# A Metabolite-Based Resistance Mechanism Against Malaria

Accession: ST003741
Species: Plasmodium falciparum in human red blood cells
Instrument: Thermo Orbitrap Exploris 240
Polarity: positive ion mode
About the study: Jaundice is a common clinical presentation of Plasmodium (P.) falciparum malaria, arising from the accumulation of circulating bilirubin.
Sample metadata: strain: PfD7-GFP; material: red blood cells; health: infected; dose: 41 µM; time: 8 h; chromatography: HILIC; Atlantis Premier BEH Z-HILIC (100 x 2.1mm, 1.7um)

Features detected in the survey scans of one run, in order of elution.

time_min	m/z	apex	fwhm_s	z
14.43	194.1172	3.8e5	18	-
14.43	234.1445	9.7e4	6	-
14.43	278.0632	5.4e4	24	-
14.43	243.0261	5.2e4	21	-
14.47	841.4446	6.2e4	27	-
14.49	331.1471	5.7e4	8	-
14.50	590.8139	9.7e4	16	2
14.50	225.0156	5.8e4	24	-
14.50	283.0185	3.9e4	26	-
14.52	843.7783	7.1e4	9	-
14.57	842.8880	4.5e4	10	-
14.58	90.1105	1.4e5	6	-
14.58	890.7650	8.0e4	8	-
14.58	799.1058	5.1e4	8	-
14.60	797.2112	6.0e4	9	1
14.60	279.0929	4.8e4	172	-
14.61	245.2333	5.3e4	30	-
14.61	890.5283	4.1e4	5	-
14.61	759.2509	3.9e4	7	-
14.61	843.6679	3.8e4	7	-
14.63	234.1809	1.5e5	6	-
14.69	247.6576	4.2e4	9	-
14.71	799.5813	3.9e4	13	-
14.71	890.4681	3.9e4	9	-
14.72	342.1389	3.8e4	6	-
14.74	194.1172	3.6e5	5	-
14.77	427.0946	3.7e5	6	1
14.77	431.1017	2.1e5	6	1
14.77	449.0766	5.8e4	6	-
14.78	194.1172	3.5e5	9	-
14.78	723.1925	4.4e4	6	-
14.83	757.3012	5.1e4	5	-
14.84	74.0976	8.1e4	17	-
14.84	562.3031	7.5e4	15	2
14.84	843.9453	4.4e4	18	2
14.86	799.2110	8.0e4	5	-
14.87	843.3881	3.8e4	19	-
14.95	713.3874	4.0e4	20	-
14.97	194.1172	3.6e5	7	-
14.98	395.1225	1.1e5	7	-
15.00	890.9998	5.0e4	7	-
15.00	757.3507	4.7e4	22	-
15.01	167.0125	3.7e5	178	-
15.06	759.4017	6.6e4	8	-
15.11	757.4020	4.1e4	21	-
15.12	75.0933	3.9e4	105	-
15.14	194.1172	3.7e5	7	-
15.14	347.2284	6.8e4	11	-
15.15	319.0718	2.2e5	43	-
15.15	890.9416	7.4e4	6	-
15.15	723.2880	4.1e4	10	-
15.17	757.2512	6.4e4	3	-
15.17	723.3358	4.4e4	7	-
15.18	799.0534	4.9e4	11	-
15.20	855.5997	4.2e4	27	-
15.22	863.1606	3.9e4	22	-
15.23	194.1172	3.5e5	6	-
15.23	74.0948	9.1e4	6	-
15.23	243.1756	5.6e4	6	-
15.25	841.6123	5.6e4	23	-
15.25	714.8920	4.1e4	15	-
15.25	842.7772	3.9e4	15	3
15.26	405.0088	3.2e5	8	1
15.26	589.0433	1.5e5	8	1
15.26	422.0354	1.3e5	7	-
15.26	844.1116	4.4e4	16	-
15.28	759.3512	1.2e5	5	-
15.28	893.0581	9.7e4	5	-
15.28	797.4208	6.8e4	7	-
15.28	759.7011	4.8e4	23	-
15.28	846.6631	4.3e4	12	3
15.28	567.0613	4.2e4	10	-
15.29	293.1892	7.9e4	9	2
15.29	844.9418	4.6e4	10	-
15.29	896.1363	4.3e4	9	-
15.29	799.8391	3.8e4	5	-
15.31	757.2505	5.8e4	6	-
15.32	143.9966	5.3e4	206	-
15.34	893.4733	5.6e4	11	-
15.34	759.1501	4.5e4	15	-
15.34	760.1993	4.1e4	8	-
15.36	797.2112	1.3e5	7	-
15.36	840.9984	6.0e4	6	-
15.36	846.1649	5.7e4	20	-
15.36	757.4011	5.3e4	8	-
15.36	893.1173	5.1e4	18	1
15.36	844.0008	3.8e4	6	-
15.37	832.3424	4.0e4	14	-
15.39	802.2607	4.8e4	27	-
15.39	798.6317	4.6e4	26	-
15.39	296.0290	4.4e4	13	-
15.39	322.2583	4.1e4	117	-
15.40	194.1172	3.4e5	9	-
15.40	891.1176	4.7e4	7	-
15.40	844.4412	4.6e4	22	-
15.40	846.8299	4.0e4	6	-
15.42	186.9864	6.5e4	118	-
15.42	890.4700	6.3e4	8	-
15.42	855.4744	6.3e4	9	-
15.43	799.2115	1.4e5	12	-
15.43	273.2533	5.4e4	71	-
15.45	757.2003	1.2e5	9	-
15.45	893.9355	4.6e4	7	-
15.45	842.1653	3.9e4	8	-
15.46	893.5282	6.2e4	8	-
15.46	846.7184	5.2e4	5	-
15.46	800.3161	4.8e4	7	-
15.48	849.3825	4.9e4	5	-
15.48	844.8322	4.6e4	6	-
15.48	714.4744	4.3e4	12	-
15.48	863.0592	3.9e4	12	-
15.50	844.3856	4.9e4	14	-
15.51	844.7745	6.5e4	8	-
15.53	841.0543	9.5e4	5	-
15.53	797.3693	6.9e4	6	-
15.53	842.6653	5.5e4	14	-
15.53	723.1926	4.6e4	8	-
15.53	843.1094	4.2e4	9	-
15.54	798.4222	7.3e4	6	-
15.57	757.4518	5.4e4	9	-
15.57	832.2711	5.2e4	10	-
15.57	840.3859	4.9e4	12	-
15.59	125.9860	2.8e5	385	-
15.59	896.2141	6.7e4	7	-
15.59	800.4194	4.9e4	8	-
15.60	890.9999	1.0e5	4	-
15.60	844.6630	5.5e4	7	-
15.60	798.4735	4.6e4	19	-
15.60	185.9884	4.5e4	121	-
15.60	894.1703	4.3e4	15	-
15.60	802.4185	4.2e4	15	-
15.62	757.1508	6.9e4	10	-
15.62	642.3924	4.6e4	7	-
15.62	855.2236	4.5e4	26	-
15.63	321.6998	3.3e5	9	2
15.63	723.1444	7.3e4	13	-
15.63	842.8876	6.8e4	13	-
15.63	844.1105	6.1e4	10	-
15.63	896.4440	4.5e4	6	-
15.63	757.5513	4.1e4	5	-
15.65	800.2084	8.1e4	14	-
15.65	802.3134	6.3e4	18	-
15.67	845.6628	7.9e4	10	-
15.67	842.6109	7.8e4	12	-
15.67	780.0643	6.2e4	6	-
15.68	721.4308	3.9e4	12	-
15.70	487.2128	1.1e5	7	-
15.70	723.3357	6.4e4	12	-
15.70	846.8860	5.4e4	13	-
15.70	889.8217	4.3e4	7	-
15.70	796.4213	4.2e4	10	-
15.71	68.1290	1.4e5	5	-
15.71	842.1102	5.6e4	9	-
15.71	832.5574	4.6e4	12	-
15.71	141.9933	4.0e4	103	-
15.73	841.5569	1.6e5	6	-
15.74	841.7237	5.9e4	19	-
15.74	843.3322	5.6e4	21	-
15.74	723.0964	4.8e4	9	3
15.74	846.6641	4.7e4	7	-
15.76	890.6466	2.3e5	16	-
15.76	298.1869	2.1e5	13	-
15.76	779.3351	1.9e5	30	-
15.76	151.0962	1.2e5	253	-
15.76	723.4792	9.1e4	7	-
15.76	863.1617	6.1e4	22	-
15.77	779.6086	3.5e5	67	-
15.77	666.0695	1.8e5	11	1
15.77	669.0779	1.8e5	12	-
15.77	757.2515	1.3e5	10	-
15.77	799.6857	1.1e5	21	-
15.77	757.4518	1.0e5	13	-
15.77	841.9988	1.0e5	6	-
15.77	203.2227	1.0e5	14	-
15.77	757.1504	9.2e4	16	-
15.77	891.1185	8.7e4	34	-
15.77	892.2934	8.4e4	7	-
15.77	798.6856	7.9e4	6	-
15.77	844.7770	7.3e4	7	-
15.77	721.3344	6.4e4	6	-
15.77	840.2223	6.1e4	9	-
15.77	844.6078	5.9e4	24	-
15.77	762.3490	5.8e4	11	-
15.77	122.0809	5.7e4	16	-
15.77	133.0969	4.8e4	5	-
15.79	503.3181	4.2e5	6	1
15.79	779.4265	4.1e5	8	-
15.79	779.7907	3.9e5	8	-
15.79	194.1172	3.7e5	29	-
15.79	857.1678	3.4e5	18	2
15.79	797.2119	2.9e5	6	-
15.79	843.6672	2.9e5	21	-
15.79	841.1665	2.8e5	5	3
15.79	670.0758	2.7e5	12	1
15.79	779.8821	2.5e5	7	-
15.79	759.2509	2.3e5	4	-
15.79	841.1106	2.2e5	6	-
15.79	843.8344	2.1e5	5	-
15.79	857.0674	2.0e5	8	-
15.79	779.9734	2.0e5	4	-
